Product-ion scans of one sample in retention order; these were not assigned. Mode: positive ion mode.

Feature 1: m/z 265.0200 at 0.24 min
#1 80.9480=16.38
#2 82.9450=100.00
#3 112.8957=2.23
#4 186.0300=3.63
#5 200.9729=2.40
#6 201.0352=5.34
#7 205.0684=48.78
#8 206.0718=6.42
#9 210.0406=6.49
#10 216.0401=2.45
#11 218.9838=14.73
#12 225.0458=28.93
#13 226.0454=7.59

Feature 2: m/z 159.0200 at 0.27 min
#1 58.9538=9.68
#2 64.0161=3.64
#3 74.0966=2.43
#4 99.9798=8.44
#5 116.0471=6.82
#6 117.9904=100.00
#7 118.9913=6.85
#8 128.0192=6.74
#9 136.0010=83.20
#10 137.0021=7.02
#11 141.0065=3.20
#12 154.0115=3.36
#13 156.0285=2.23
#14 159.0170=2.89

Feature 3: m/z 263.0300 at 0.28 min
#1 80.9480=100.00
#2 205.0684=51.90

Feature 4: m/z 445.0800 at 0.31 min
#1 80.9480=29.66
#2 205.0685=26.49
#3 213.0445=5.82
#4 245.0487=3.65
#5 257.0356=2.36
#6 263.0129=18.20
#7 281.0248=4.02
#8 287.0450=4.99
#9 301.0605=3.16
#10 305.0562=13.04
#11 306.0577=2.14
#12 319.0724=5.62
#13 409.1063=100.00
#14 410.1072=18.31

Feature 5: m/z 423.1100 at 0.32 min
#1 119.0190=2.57
#2 143.0189=2.16
#3 157.0346=5.56
#4 175.0452=2.13
#5 205.0555=6.52
#6 223.0664=29.37
#7 224.0680=2.94
#8 241.0324=46.48
#9 241.0760=2.97
#10 242.0340=4.79
#11 259.0426=6.94
#12 265.0765=8.89
#13 279.0920=7.84
#14 387.1349=100.00
#15 388.1371=14.12

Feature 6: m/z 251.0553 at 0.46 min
#1 68.9974=4.36
#2 97.0285=7.97
#3 119.0190=7.54
#4 125.0234=39.87
#5 126.0313=73.19
#6 127.0391=49.37
#7 136.0617=5.82
#8 139.0390=29.91
#9 143.0192=4.91
#10 157.0348=8.83
#11 163.0388=22.33
#12 165.0548=16.89
#13 167.0340=12.41
#14 191.0342=9.27
#15 205.0527=10.24
#16 223.0666=18.26
#17 233.0447=19.84
#18 251.0581=100.00

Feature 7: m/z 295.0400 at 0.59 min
#1 120.0809=35.21
#2 151.0393=6.94
#3 165.0189=8.17
#4 169.0507=3.92
#5 180.0293=2.80
#6 183.0295=2.81
#7 193.0131=4.04
#8 207.0298=10.53
#9 211.0249=9.60
#10 217.0141=5.61
#11 221.0450=6.99
#12 235.0238=22.84
#13 239.0187=89.36
#14 240.0227=6.79
#15 253.0349=6.60
#16 263.0184=100.00
#17 264.0229=6.19
#18 277.0343=6.56

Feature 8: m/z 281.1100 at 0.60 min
#1 72.0811=16.02
#2 81.0450=3.51
#3 87.0441=2.71
#4 122.0713=24.69
#5 123.0791=78.03
#6 124.0824=2.96
#7 136.0618=18.21
#8 136.0756=19.40
#9 159.0287=4.39
#10 162.0413=15.71
#11 165.0775=7.86
#12 179.0340=3.75
#13 182.0806=2.81
#14 207.0298=5.42
#15 239.0188=3.38
#16 263.0180=2.75
#17 265.0339=7.75
#18 281.1063=100.00

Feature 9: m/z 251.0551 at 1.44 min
#1 84.9597=25.92
#2 86.0969=28.50
#3 119.0193=26.63
#4 129.0183=27.86
#5 139.0388=33.80
#6 143.0334=52.59
#7 157.0343=24.11
#8 163.0388=80.74
#9 165.0543=27.52
#10 166.9983=27.79
#11 171.0284=36.85
#12 185.0087=24.48
#13 191.0344=100.00
#14 203.0558=23.61
#15 205.0536=26.31
#16 223.0682=31.75
#17 232.9278=78.96
#18 233.0454=88.34

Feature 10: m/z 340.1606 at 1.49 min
#1 75.0444=4.14
#2 99.0440=5.75
#3 115.0391=7.59
#4 143.0337=17.80
#5 155.0341=2.72
#6 171.0289=100.00
#7 172.0328=5.49
#8 217.0343=13.44
#9 231.0499=35.94

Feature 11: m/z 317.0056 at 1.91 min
#1 86.0965=92.09
#2 87.0995=8.42
#3 131.9349=2.18
#4 132.1019=3.31
#5 139.0390=2.49
#6 157.1335=100.00
#7 158.1370=10.81
#8 181.0482=2.88
#9 185.1284=25.83
#10 186.1323=2.53
#11 194.0450=3.46
#12 221.0449=2.72
#13 225.0379=10.85
#14 250.9837=3.16
#15 253.0317=7.92
#16 268.9965=4.93
#17 285.0573=3.15
#18 317.0044=8.53

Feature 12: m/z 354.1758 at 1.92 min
#1 75.0442=2.75
#2 105.0546=26.10
#3 143.0336=2.81
#4 155.0340=2.15
#5 157.0494=6.82
#6 171.0288=5.83
#7 185.0446=3.06
#8 186.0523=11.25
#9 189.0759=5.27
#10 201.0757=5.12
#11 213.0394=7.34
#12 217.0707=54.49
#13 245.0654=100.00
#14 246.0686=5.10

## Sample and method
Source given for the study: environmental samples
Acquired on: Q Exactive
Preparation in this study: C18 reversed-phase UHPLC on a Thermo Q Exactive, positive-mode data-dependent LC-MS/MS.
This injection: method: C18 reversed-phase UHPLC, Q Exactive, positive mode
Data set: EMP 500 Metabolomics
MassIVE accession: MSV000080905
